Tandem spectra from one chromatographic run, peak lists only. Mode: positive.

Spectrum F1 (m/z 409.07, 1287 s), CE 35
strong (>30%): 247.07
medium (5-30%): 229.02 391.06
weak (<5%): 185.03

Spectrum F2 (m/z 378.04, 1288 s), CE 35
strong (>30%): 309.97

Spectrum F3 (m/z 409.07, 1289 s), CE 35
strong (>30%): 247.07
medium (5-30%): 229.03 391.06
weak (<5%): 185.11

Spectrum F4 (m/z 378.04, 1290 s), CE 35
strong (>30%): 309.99

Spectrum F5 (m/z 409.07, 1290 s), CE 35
strong (>30%): 247.06
medium (5-30%): 229.10 391.05
weak (<5%): 185.08

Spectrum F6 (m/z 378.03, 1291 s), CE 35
strong (>30%): 309.95

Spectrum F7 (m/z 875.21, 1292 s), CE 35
strong (>30%): 303.14 465.16 627.04 712.92
medium (5-30%): 345.19 533.05 551.13 800.55
weak (<5%): 447.17 507.06 695.16 743.79 744.42 831.28 857.27

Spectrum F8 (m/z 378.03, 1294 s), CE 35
strong (>30%): 309.99

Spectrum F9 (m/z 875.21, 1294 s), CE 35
strong (>30%): 303.10 465.05 627.12 712.94
medium (5-30%): 345.19 533.18 551.02 800.64
weak (<5%): 327.16 447.14 507.03 695.11 743.82 744.74

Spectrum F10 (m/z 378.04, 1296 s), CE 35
strong (>30%): 309.96

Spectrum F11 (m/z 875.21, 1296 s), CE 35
strong (>30%): 303.11 465.13 627.04 712.94
medium (5-30%): 345.11 533.09 551.06 800.61
weak (<5%): 327.15 447.14 507.15 695.09 744.49 852.04

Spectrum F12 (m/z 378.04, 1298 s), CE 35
strong (>30%): 309.97

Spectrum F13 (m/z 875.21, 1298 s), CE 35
strong (>30%): 303.10 465.05 627.16 713.00
medium (5-30%): 345.15 533.19 551.12
weak (<5%): 447.19 507.04 695.06 800.66

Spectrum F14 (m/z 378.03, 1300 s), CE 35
strong (>30%): 309.96

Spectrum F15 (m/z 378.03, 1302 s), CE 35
strong (>30%): 309.97

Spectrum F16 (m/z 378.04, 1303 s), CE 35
strong (>30%): 309.98

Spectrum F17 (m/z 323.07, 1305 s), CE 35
strong (>30%): 185.03 203.07
medium (5-30%): 161.04
weak (<5%): 305.04

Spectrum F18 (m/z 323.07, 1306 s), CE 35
strong (>30%): 185.03 203.08
medium (5-30%): 160.99

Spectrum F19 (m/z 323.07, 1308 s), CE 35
strong (>30%): 185.03 203.07
medium (5-30%): 161.07
weak (<5%): 305.20

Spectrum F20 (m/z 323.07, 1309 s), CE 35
strong (>30%): 185.04 203.07
medium (5-30%): 161.04
weak (<5%): 305.06

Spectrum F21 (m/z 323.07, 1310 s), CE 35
strong (>30%): 185.03 203.07
medium (5-30%): 161.05
weak (<5%): 305.19

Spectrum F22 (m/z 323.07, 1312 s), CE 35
strong (>30%): 185.05 203.04
medium (5-30%): 161.04
weak (<5%): 305.17

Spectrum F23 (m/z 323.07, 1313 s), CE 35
strong (>30%): 185.03 203.07
medium (5-30%): 161.06
weak (<5%): 305.16

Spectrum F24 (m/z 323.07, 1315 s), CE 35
strong (>30%): 185.02 203.15
medium (5-30%): 161.01
weak (<5%): 305.17

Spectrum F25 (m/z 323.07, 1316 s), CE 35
strong (>30%): 185.10 203.16
medium (5-30%): 160.96
weak (<5%): 305.05

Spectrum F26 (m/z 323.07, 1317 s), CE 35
strong (>30%): 185.08 203.07
medium (5-30%): 161.04
weak (<5%): 305.13

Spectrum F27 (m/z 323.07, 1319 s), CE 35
strong (>30%): 185.04 203.12
medium (5-30%): 161.08
weak (<5%): 305.14

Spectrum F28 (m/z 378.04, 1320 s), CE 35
strong (>30%): 309.99

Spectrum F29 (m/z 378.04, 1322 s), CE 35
strong (>30%): 309.97

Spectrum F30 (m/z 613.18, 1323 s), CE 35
strong (>30%): 398.30 399.28 400.32 449.48 450.32 451.25 580.39
medium (5-30%): 349.22 369.16 397.34 438.29 439.36 452.29 529.32 569.27 577.06 594.60 595.34

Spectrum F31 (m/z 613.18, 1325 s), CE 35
strong (>30%): 398.24 399.25 400.38 449.41 450.38 451.25 580.32
medium (5-30%): 368.36 397.25 437.35 438.27 439.23 448.23 452.29 569.26 577.13 594.79 595.50

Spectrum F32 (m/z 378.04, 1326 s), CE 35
strong (>30%): 309.94

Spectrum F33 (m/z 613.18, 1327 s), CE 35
strong (>30%): 398.30 399.29 400.24 450.25 451.19 580.35
medium (5-30%): 367.19 368.19 370.28 397.42 438.33 448.22 449.29 452.25 569.25 577.09 594.31 595.23

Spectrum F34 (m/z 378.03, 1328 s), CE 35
strong (>30%): 310.00

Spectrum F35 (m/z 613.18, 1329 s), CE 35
strong (>30%): 399.30 400.31 450.26 451.30 595.14
medium (5-30%): 195.09 368.29 397.27 398.23 438.23 439.32 448.30 449.38 452.28 569.33 577.18 580.32 594.54

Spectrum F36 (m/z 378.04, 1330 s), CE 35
strong (>30%): 309.99

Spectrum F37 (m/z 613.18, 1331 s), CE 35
strong (>30%): 398.29 399.25 400.22 449.42 450.27 451.28 580.28 595.24
medium (5-30%): 370.20 371.11 397.25 438.32 439.23 448.54 452.26 569.24 577.23 594.57

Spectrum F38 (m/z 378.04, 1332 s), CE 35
strong (>30%): 309.98

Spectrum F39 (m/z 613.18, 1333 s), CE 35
strong (>30%): 398.26 399.27 400.21 450.28 451.21 580.22
medium (5-30%): 196.17 367.41 368.28 397.20 437.21 438.23 439.23 449.31 452.23 577.21 594.43 595.37

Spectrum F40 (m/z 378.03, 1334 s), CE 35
strong (>30%): 310.00

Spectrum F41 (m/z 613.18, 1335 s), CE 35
strong (>30%): 398.27 399.28 400.36 449.26 450.27 451.23 580.30
medium (5-30%): 195.35 196.18 366.25 368.32 397.23 438.16 439.31 448.22 452.33 577.21 595.17

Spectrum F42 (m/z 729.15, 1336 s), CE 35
strong (>30%): 319.10 481.04
medium (5-30%): 361.17 549.16 567.01 710.17
weak (<5%): 343.19

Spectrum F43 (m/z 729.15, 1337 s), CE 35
strong (>30%): 319.11 481.04
medium (5-30%): 361.10 549.19 567.00
weak (<5%): 343.18 710.12

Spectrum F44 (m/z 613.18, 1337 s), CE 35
strong (>30%): 398.29 399.25 400.26 450.27 451.25
medium (5-30%): 195.08 196.09 367.27 370.93 397.45 437.40 438.26 449.45 577.03 579.81 580.45 594.49 595.21

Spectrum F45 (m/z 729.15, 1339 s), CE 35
strong (>30%): 319.06 481.05
medium (5-30%): 361.10 549.07 567.00

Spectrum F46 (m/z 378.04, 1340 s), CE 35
strong (>30%): 309.98

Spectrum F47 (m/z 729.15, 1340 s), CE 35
strong (>30%): 319.11 481.02
medium (5-30%): 361.09 549.18 567.00

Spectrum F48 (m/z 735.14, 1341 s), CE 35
strong (>30%): 379.05
medium (5-30%): 534.94 553.04 698.80 716.99
weak (<5%): 233.16 516.93 524.98 570.96 573.17 680.92 715.99

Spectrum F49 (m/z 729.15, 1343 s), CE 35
strong (>30%): 319.10 481.04
medium (5-30%): 361.10 549.06 566.97
weak (<5%): 463.17

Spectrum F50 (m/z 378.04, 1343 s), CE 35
strong (>30%): 309.96

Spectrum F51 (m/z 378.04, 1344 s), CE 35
strong (>30%): 309.94

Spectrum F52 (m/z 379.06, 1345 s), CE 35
strong (>30%): 233.00
medium (5-30%): 169.03 215.14 309.98 311.05 361.09

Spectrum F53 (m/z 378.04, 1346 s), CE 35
strong (>30%): 309.94

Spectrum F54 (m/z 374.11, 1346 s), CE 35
strong (>30%): 147.07 338.84
medium (5-30%): 356.05 356.80
weak (<5%): 119.03 203.15 330.22 337.83

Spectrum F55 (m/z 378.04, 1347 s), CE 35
strong (>30%): 309.98

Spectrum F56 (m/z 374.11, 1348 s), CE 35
strong (>30%): 147.08 338.86 356.61
weak (<5%): 119.11 337.89

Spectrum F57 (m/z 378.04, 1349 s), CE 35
strong (>30%): 309.96

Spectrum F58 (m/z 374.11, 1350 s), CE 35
strong (>30%): 147.12 338.85
medium (5-30%): 337.94 356.05 356.79
weak (<5%): 119.16 203.20

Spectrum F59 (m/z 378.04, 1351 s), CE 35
strong (>30%): 309.97

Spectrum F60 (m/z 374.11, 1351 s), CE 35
strong (>30%): 147.03
medium (5-30%): 338.74 356.13 356.76
weak (<5%): 119.04 194.14 202.98 204.00 222.13 330.14

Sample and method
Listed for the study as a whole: Glycyrrhiza glabra, Glycyrrhiza pallidiflora, Glycyrrhiza uralensis
Mass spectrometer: LTQ-FT (Thermo Fisher Scientific)
Sample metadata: isolate: KDRI2022_SE34_GU0001; organism: Glycyrrhiza uralensis; tissue: leaf
Data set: Comparison of leaf metabolits among Glycyrrhiza species
Repository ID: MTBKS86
